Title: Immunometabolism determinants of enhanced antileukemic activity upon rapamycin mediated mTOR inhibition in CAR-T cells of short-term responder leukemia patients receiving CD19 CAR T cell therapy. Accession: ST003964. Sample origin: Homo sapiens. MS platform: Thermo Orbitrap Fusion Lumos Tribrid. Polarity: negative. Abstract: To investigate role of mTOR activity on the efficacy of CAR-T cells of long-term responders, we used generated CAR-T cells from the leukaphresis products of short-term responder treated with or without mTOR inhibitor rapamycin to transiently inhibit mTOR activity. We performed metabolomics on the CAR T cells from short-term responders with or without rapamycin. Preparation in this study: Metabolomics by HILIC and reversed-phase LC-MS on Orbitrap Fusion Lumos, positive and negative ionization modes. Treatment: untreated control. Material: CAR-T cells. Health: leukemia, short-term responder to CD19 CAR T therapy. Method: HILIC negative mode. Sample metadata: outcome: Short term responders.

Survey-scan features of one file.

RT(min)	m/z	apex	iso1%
9.50	173.004	2.0e5	-
9.50	153.869	1.5e5	-
9.50	257.819	1.4e5	-
9.50	255.822	1.3e5	-
9.50	197.808	1.1e5	-
9.50	195.811	1.0e5	-
9.50	155.866	9.1e4	-
9.50	175.001	8.2e4	-
9.50	213.880	6.4e4	-
9.50	199.805	5.7e4	-
9.50	168.914	5.5e4	-
9.50	259.816	5.4e4	-
9.50	152.884	4.1e4	-
9.51	115.004	2.3e5	-
9.51	192.959	1.1e5	-
9.51	132.953	4.6e4	-
9.53	156.945	6.4e4	-
9.54	155.002	4.9e5	-
9.54	89.027	6.1e4	-
9.54	116.934	5.6e4	-
9.54	254.961	5.4e4	-
9.56	313.931	1.7e5	-
9.57	350.861	4.6e4	-
9.58	119.947	2.7e5	-
9.58	114.934	1.7e5	-
9.58	118.927	9.8e4	-
9.58	121.944	9.5e4	-
9.59	165.065	1.4e5	-
9.59	294.944	4.2e4	-
9.60	263.950	4.0e5	-
9.60	123.902	3.4e5	-
9.60	228.028	7.4e4	-
9.60	325.184	7.1e4	-
9.60	274.975	6.9e4	-
9.60	213.028	5.6e4	-
9.60	241.005	4.6e4	-
9.61	245.984	1.4e5	-
9.61	292.946	7.6e4	-
9.61	173.045	7.6e4	-
9.61	324.068	4.9e4	-
9.61	231.087	4.4e4	-
9.61	276.972	4.3e4	-
9.61	88.988	4.2e4	-
9.62	130.051	3.6e5	-
9.62	286.000	2.4e5	11
9.62	100.934	2.3e5	-
9.62	299.020	1.6e5	-
9.62	265.947	1.3e5	-
9.62	369.113	1.3e5	20
9.62	88.040	1.1e5	-
9.62	111.020	1.1e5	-
9.62	285.099	1.0e5	-
9.62	341.966	1.0e5	17
9.62	221.155	7.7e4	-
9.62	311.169	6.0e4	-
9.63	293.176	4.0e5	19
9.63	260.071	3.0e5	-
9.63	261.063	2.8e5	12
9.63	290.969	2.6e5	15
9.63	303.110	1.9e5	-
9.63	334.034	1.6e5	20
9.63	429.125	1.5e5	20
9.63	239.008	1.3e5	-
9.63	115.921	1.2e5	-
9.63	155.010	1.2e5	-
9.63	435.143	8.3e4	27
9.63	309.171	6.9e4	-
9.63	145.051	6.5e4	-
9.63	423.054	4.9e4	-
9.63	247.998	4.8e4	-
9.63	192.911	4.4e4	-
9.63	245.103	4.3e4	-
9.63	432.954	4.2e4	-
9.63	264.951	4.2e4	-
9.64	394.055	5.0e5	21
9.64	166.072	1.5e5	-
9.64	398.124	6.5e4	-
9.64	301.017	4.7e4	-
9.65	235.954	3.7e5	-
9.65	117.929	3.5e5	-
9.65	272.883	2.8e5	-
9.65	129.056	1.7e5	-
9.65	195.906	1.2e5	-
9.65	250.053	1.2e5	-
9.65	72.009	7.1e4	-
9.65	300.939	4.9e4	-
9.65	298.942	4.2e4	-
9.66	87.009	3.1e5	-
9.66	323.064	3.1e5	-
9.66	339.040	1.8e5	15
9.66	236.105	8.7e4	-
9.66	273.883	6.1e4	-
9.66	302.055	4.1e4	-
9.67	263.052	2.0e5	12
9.67	289.999	8.6e4	-
9.67	167.082	6.7e4	-
9.67	147.947	5.7e4	-
9.67	305.037	5.5e4	-
9.68	73.029	4.3e5	-
9.68	329.081	8.1e4	-
